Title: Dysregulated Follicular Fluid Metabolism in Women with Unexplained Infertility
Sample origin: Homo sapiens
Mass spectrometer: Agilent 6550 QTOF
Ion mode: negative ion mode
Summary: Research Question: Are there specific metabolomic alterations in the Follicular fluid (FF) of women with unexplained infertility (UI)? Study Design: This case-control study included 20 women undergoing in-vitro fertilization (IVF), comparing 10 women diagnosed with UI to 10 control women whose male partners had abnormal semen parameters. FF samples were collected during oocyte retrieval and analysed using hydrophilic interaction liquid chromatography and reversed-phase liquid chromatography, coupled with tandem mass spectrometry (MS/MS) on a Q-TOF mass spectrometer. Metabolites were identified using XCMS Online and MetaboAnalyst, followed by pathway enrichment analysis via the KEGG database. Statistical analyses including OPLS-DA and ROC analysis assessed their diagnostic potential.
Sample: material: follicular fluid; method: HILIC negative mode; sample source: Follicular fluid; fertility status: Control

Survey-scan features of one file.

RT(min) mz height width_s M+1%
8.06 218.0974 2.8e4 20 11
8.08 221.8363 2.0e4 80 -
8.11 255.8155 2.2e4 80 -
8.11 154.0574 1.2e4 57 -
8.16 153.0143 3.6e3 84 -
8.24 216.0932 1.0e5 11 9
8.24 198.0823 7.6e3 11 -
8.24 172.8373 5.2e3 66 -
8.24 174.8343 4.8e3 66 -
8.24 154.0933 3.9e3 7 -
8.24 172.1038 2.3e3 7 -
8.40 257.8124 2.2e4 80 -
8.40 259.8092 7.3e3 80 -
8.41 220.8389 2.5e3 77 -
8.43 217.8438 2.2e3 73 -
8.45 219.8394 2.9e4 80 -
8.77 194.9883 5.0e3 36 -
8.82 115.0166 3.9e3 31 -
8.84 228.9583 3.1e3 49 -
8.87 221.0068 2.9e5 29 9
8.87 187.0370 2.2e5 29 6
8.87 186.0402 4.7e4 29 -
8.87 148.9864 1.0e4 33 -
8.87 298.9822 8.3e3 33 21
8.87 293.0262 8.2e3 19 14
8.87 243.9614 3.3e3 39 22
8.87 405.0598 2.8e3 42 -
8.87 130.9767 2.8e3 32 -
8.87 309.0738 2.6e3 47 -
8.94 270.9686 2.8e3 45 -
8.97 201.7962 7.6e3 114 -
8.97 193.8098 3.9e3 114 -
9.01 197.8025 8.7e4 114 -
9.01 199.7994 3.8e4 114 -
9.01 226.9622 9.4e3 54 -
9.01 198.8024 2.2e3 114 -
9.03 195.8055 6.7e4 114 -
9.04 304.9379 4.9e3 73 24
9.19 799.1157 6.2e3 135 46
9.19 517.0498 4.5e3 102 65
9.23 508.0447 1.6e4 123 30
9.23 417.0632 1.0e4 138 29
9.23 464.0552 5.8e3 110 57
9.23 708.0749 3.0e3 142 50
9.29 441.1876 5.1e3 45 22
9.29 373.0742 4.6e3 138 32
9.29 353.1363 4.5e3 41 17
9.29 297.0201 3.1e3 48 -
9.34 416.1158 5.7e3 49 24
9.34 265.1406 5.7e3 129 16
9.34 413.1007 5.4e3 30 36
9.34 347.0792 5.1e3 57 27
9.34 293.1706 2.6e3 139 -
9.34 346.0821 2.4e3 136 -
9.34 325.1757 2.4e3 129 22
9.34 421.0877 2.3e3 18 -
9.34 329.0838 2.3e3 37 -
9.40 219.8393 2.4e4 21 10
9.40 255.8153 1.7e4 25 -
9.40 257.8124 1.6e4 21 -
9.40 377.0772 3.7e3 34 -
9.40 539.2398 3.2e3 25 34
9.49 356.9860 4.8e3 66 33
9.49 189.0326 4.4e3 40 21
9.49 276.0419 3.4e3 145 22
9.49 288.0600 2.4e3 124 -
9.49 511.2093 2.3e3 25 -
9.49 434.9621 2.3e3 59 -
9.56 247.0348 1.1e5 70 -
9.56 393.2686 1.1e4 35 22
9.56 364.9028 5.8e3 32 91
9.56 327.0077 4.7e3 67 22
9.56 194.9000 3.7e3 66 -
9.56 198.9486 2.7e3 69 -
9.56 367.2346 2.2e3 36 -
9.64 370.8603 7.5e3 59 28
9.64 253.0134 4.7e3 70 -
9.64 250.0334 4.4e3 70 -
9.64 215.0254 3.8e3 69 -
9.64 130.8849 3.0e3 71 -
9.64 352.8500 2.9e3 59 -
9.64 128.8879 2.6e3 71 -
9.70 195.0289 3.4e3 74 -
9.70 311.8958 2.5e3 55 -
9.70 257.9181 2.4e3 75 -
9.77 208.9290 8.5e4 51 -
9.77 155.9421 5.8e3 51 -
9.77 173.9524 4.6e3 46 -
9.77 211.9252 4.1e3 51 -
9.82 154.9426 5.9e4 51 -
9.82 175.9474 2.8e3 51 -
9.82 186.9682 2.4e3 46 -
9.82 259.9140 2.2e3 66 -
9.84 172.9529 4.4e4 48 -
9.84 214.9083 2.1e4 51 -
9.86 174.9473 2.6e4 59 -
9.86 268.8944 1.1e4 43 -
9.86 156.9386 9.5e3 54 -
9.86 270.8913 6.2e3 51 -
9.86 259.0159 3.6e3 66 -
9.86 248.9319 3.3e3 18 -
9.86 215.0002 3.0e3 21 -
9.93 287.9046 6.8e3 51 -
9.93 336.8906 5.0e3 59 37
9.93 215.9074 3.4e3 51 -
9.93 346.8708 3.0e3 51 29
9.93 136.9322 2.5e3 51 -
9.97 286.9052 4.4e4 51 -
9.97 210.9258 4.0e4 51 -
9.97 233.9181 2.9e4 51 -
9.97 235.9139 1.2e4 59 -
9.97 209.9285 8.1e3 51 -
9.97 372.8565 3.1e3 55 -
9.97 246.9337 3.1e3 51 -
9.99 232.9190 2.2e5 51 -
9.99 234.9147 8.6e4 55 -
9.99 292.8844 3.4e4 51 -
9.99 288.9017 2.8e4 55 -
9.99 258.9145 9.6e3 71 -
9.99 310.8943 9.1e3 51 -
9.99 236.9114 9.1e3 59 -
9.99 364.8827 7.0e3 50 20
9.99 212.9229 4.7e3 59 -
9.99 289.9010 4.2e3 51 -
9.99 146.8620 3.1e3 64 -
10.03 274.8740 9.2e3 54 -
10.03 216.9044 6.3e3 59 -
10.03 290.8980 6.3e3 59 -
10.03 348.8668 2.8e3 51 -
10.03 176.9445 2.7e3 59 -
10.07 294.8806 9.4e3 59 -
10.07 312.8927 6.7e3 59 27
10.07 293.8838 6.2e3 55 -
10.07 166.8281 3.7e3 418 18
10.07 177.0189 2.7e3 99 -
10.07 144.8648 2.7e3 67 -
10.07 326.0191 2.5e3 170 -
10.13 249.0319 3.8e4 71 -
10.13 161.8373 1.8e4 60 -
10.13 159.8404 1.5e4 33 -
10.13 248.0364 1.2e4 71 -
10.13 325.0106 1.1e4 67 -
10.13 163.8342 6.8e3 68 -
10.13 296.0729 4.2e3 53 -
10.21 265.1409 4.0e3 43 17
10.21 167.0162 2.2e3 75 -
10.21 541.2527 2.2e3 19 -
10.21 297.8153 2.2e3 21 -
10.25 274.0448 9.9e3 171 -
10.25 317.0858 3.6e3 62 -
10.25 210.9672 3.3e3 105 -
10.25 220.8413 2.3e3 23 -
10.32 345.0804 1.4e4 135 -
10.32 425.0827 5.5e3 41 22
10.32 416.1164 4.6e3 135 28
10.32 413.1020 4.3e3 33 31
10.32 195.0443 3.7e3 72 -
10.32 441.0932 2.2e3 62 -
10.39 309.0019 3.2e3 33 20
10.39 297.0205 2.4e3 49 -
10.41 799.1163 5.6e3 79 53
10.41 373.0741 4.7e3 141 29
10.41 441.1878 4.7e3 75 22
10.41 486.5519 4.3e3 121 14
10.41 331.0606 3.3e3 194 -
10.41 515.0521 2.2e3 66 81
10.42 708.0755 3.1e3 94 -
10.42 134.0426 2.7e3 76 -
10.42 232.9696 2.3e3 53 -
10.47 508.5463 1.6e4 125 40
10.47 417.0633 9.8e3 146 28
10.54 464.0553 9.1e3 130 57
10.58 517.5517 2.6e3 94 49
10.59 508.0448 2.5e4 128 -
10.59 486.0501 7.4e3 119 28
10.61 172.8370 5.4e3 131 -
10.66 174.8341 4.7e3 130 -
10.66 517.0511 4.4e3 103 -
11.29 128.0310 3.2e4 22 6
11.39 220.8392 2.5e3 297 -
11.43 255.8154 2.3e4 376 -
11.43 221.8362 2.0e4 376 -
11.50 219.8393 3.1e4 376 -
11.50 257.8124 2.3e4 372 -
11.66 184.8710 3.5e3 371 -
11.68 223.8330 4.2e3 376 -
11.91 146.0396 2.8e3 20 -
11.92 259.8091 7.8e3 376 -
12.14 198.8023 2.6e3 374 -
12.27 158.8416 5.9e3 452 -
12.29 162.8343 9.8e4 448 -
12.42 201.7962 9.6e3 377 -
12.43 197.8025 1.1e5 376 -
12.45 167.0165 3.6e5 30 5
12.45 335.0411 9.9e3 26 14
12.48 195.8055 8.5e4 377 -
12.48 199.7994 4.9e4 377 -
12.51 124.0107 3.4e3 31 -
12.61 193.8099 4.8e3 381 -
12.71 164.8311 3.0e4 447 -
12.71 378.1425 4.3e3 13 17
12.77 160.8374 1.1e5 448 -
13.37 191.0503 5.8e3 36 -
13.61 179.0507 5.1e3 31 -
14.11 135.0253 1.4e4 34 6
14.53 274.0959 2.3e3 17 -
14.58 128.0307 4.3e3 29 -
14.64 146.0409 1.4e4 21 -
14.64 102.0522 4.1e3 19 -
14.72 165.0350 3.4e3 41 10
15.07 195.0445 1.2e4 42 -
16.07 612.1342 6.0e3 217 57
16.26 611.1322 2.4e4 213 -
16.38 173.0402 3.1e3 182 -
16.60 697.4536 2.4e3 10 35
16.61 711.4670 3.0e3 12 32
16.65 725.4821 3.5e3 11 40
16.78 508.0447 3.7e4 54 54
16.78 464.0551 1.1e4 58 61
16.78 486.0495 9.9e3 48 60
16.78 527.3254 2.9e3 14 -
16.78 495.0531 2.6e3 48 51
16.78 581.4199 2.2e3 12 -
16.79 153.8636 6.6e3 50 14
16.79 499.3524 4.3e3 10 34
16.79 281.2416 2.2e3 18 -
16.81 535.3274 3.2e3 10 -
16.85 283.2564 6.5e3 12 -
16.85 255.2257 6.2e3 19 12
16.91 465.0571 2.8e3 51 -
16.98 517.0491 4.7e3 51 27
17.00 599.5162 1.4e4 22 37
17.09 847.6287 3.3e3 19 56
17.09 857.6581 3.0e3 18 47
17.09 517.5517 2.8e3 54 46
17.13 627.5462 3.7e3 18 46
17.17 309.1663 8.1e3 30 19
17.17 169.0090 3.2e3 118 -
17.21 297.1452 4.5e3 32 16
17.21 421.2168 4.2e3 30 26
17.21 353.1914 4.2e3 38 24
17.27 666.0449 5.8e3 15 52
17.27 126.9007 2.2e3 32 -
17.31 265.1411 3.7e4 29 14
17.31 293.1711 1.6e4 30 17
17.31 325.1762 1.3e4 33 22
17.31 339.1914 9.5e3 35 23
17.31 473.2722 8.8e3 21 31
17.31 325.0102 4.7e3 133 -
17.31 337.1966 3.8e3 27 23
17.31 327.0102 2.6e3 50 -
17.31 331.0933 2.4e3 25 -
17.34 134.8903 2.7e4 191 -
17.34 311.1610 1.3e4 34 20
17.34 381.2230 2.2e3 28 -
17.36 175.0379 2.6e4 464 13
17.65 115.9165 5.0e3 20 -
17.65 234.9144 3.3e3 15 -
17.65 286.9044 2.4e3 18 -
17.67 194.9001 3.9e3 58 -
17.67 208.9281 2.9e3 23 -
17.69 136.8594 2.8e3 224 -
17.72 232.9184 1.0e4 17 -
17.72 134.8622 8.5e3 209 -
17.72 132.8635 6.3e3 227 -
17.72 154.9423 2.2e3 20 -
17.88 116.9246 1.2e4 161 -
17.88 800.1192 6.0e3 209 -
17.88 169.8289 3.3e3 175 -
17.92 708.0747 4.4e3 224 -
17.92 167.8317 2.4e3 172 -
17.95 237.0852 2.8e3 42 -
17.99 136.8874 9.1e3 195 -
18.04 799.1168 1.2e4 216 -
18.07 801.1220 2.2e3 207 -
18.10 135.8905 3.3e3 189 -
18.36 709.0764 2.2e3 178 -
18.44 331.0897 2.4e3 143 -
18.58 254.0390 4.1e3 192 -
18.77 282.0337 5.2e3 171 -
18.84 326.0225 8.0e3 179 -
18.96 167.0160 2.6e3 86 -
19.40 162.0148 2.7e3 209 -
19.45 366.2413 3.1e3 242 -
19.68 367.2353 4.2e3 257 -
19.75 394.2724 5.7e3 254 -
20.57 388.9775 3.4e3 30 -
20.64 368.9720 2.6e3 24 -
20.64 470.9811 2.2e3 39 -
20.64 400.9773 2.2e3 12 -
20.68 350.9809 4.3e3 22 -
20.68 464.9873 2.3e3 25 -
20.69 370.9864 2.9e3 34 -
20.69 318.9763 2.3e3 31 -
20.71 357.0813 2.3e3 236 -
20.73 300.9843 2.3e3 25 -
20.76 268.9796 3.1e3 26 -
20.76 288.9854 2.6e3 24 -
20.76 332.9897 2.3e3 26 -
20.86 238.9888 2.6e3 17 -
20.86 256.9793 2.4e3 19 -
20.88 666.0409 2.6e3 19 -
20.94 149.9900 1.2e4 14 -
21.00 100.9427 2.6e4 12 -
21.04 648.9028 2.6e3 12 -
21.06 698.8988 3.3e3 12 -
21.16 248.9677 3.5e6 15 2
21.16 471.9324 7.5e3 12 -
21.16 532.9152 2.8e3 15 -
21.20 560.8638 3.1e3 14 -
21.24 241.0430 2.8e3 20 -
21.25 346.8636 2.2e3 72 -
21.37 230.9818 2.3e3 25 -
21.43 337.1980 2.2e4 17 17
21.43 251.0141 1.3e4 17 -
21.43 381.2238 1.2e4 17 24
21.43 135.9668 1.1e4 17 -
21.43 421.2181 8.7e3 14 21
21.43 441.2439 7.1e3 17 -
21.43 425.2488 6.4e3 17 -
21.43 485.2690 4.1e3 14 -
21.43 180.9850 3.1e3 19 -
21.43 469.2752 3.0e3 17 -
21.43 280.9792 2.9e3 19 -
21.43 130.9891 2.8e3 33 -
21.43 196.9802 2.6e3 19 -
21.47 293.1729 1.1e5 15 15
21.47 309.1674 6.5e4 15 15
21.47 353.1933 3.7e4 15 17
21.47 397.2185 1.7e4 15 21
21.47 321.2036 8.8e3 17 -
21.47 351.1298 5.2e3 21 -
21.47 367.1231 2.8e3 17 -
21.47 489.2671 2.4e3 27 -
21.53 339.1931 1.3e5 33 18
21.58 265.1424 3.7e5 18 12
21.58 323.0994 1.5e4 18 13
21.62 325.1777 1.8e5 33 18
21.62 465.2955 1.3e4 36 31
21.62 170.9838 2.2e3 38 -
21.65 383.1348 1.3e4 62 22
21.76 311.1624 1.9e5 32 16
21.76 369.1194 1.5e4 32 22
21.81 616.4501 3.4e3 31 38
21.81 152.9835 3.2e3 16 -
21.85 297.1465 6.1e4 34 17
21.85 473.2731 1.1e4 18 28
21.85 355.1039 5.2e3 37 22
21.93 112.9818 1.8e4 23 -
21.93 590.4351 8.7e3 31 34
21.97 663.4195 2.4e3 20 -
21.98 126.9013 3.0e5 15 -
21.98 604.4507 2.8e4 27 39
21.98 397.1500 1.1e4 24 25
21.98 196.8373 2.3e3 17 -
22.02 618.4655 9.4e3 29 36
22.16 146.9830 2.4e3 20 -
22.39 110.9721 5.6e3 23 -
22.56 199.0016 3.5e3 37 -
22.83 119.9429 3.4e3 26 -
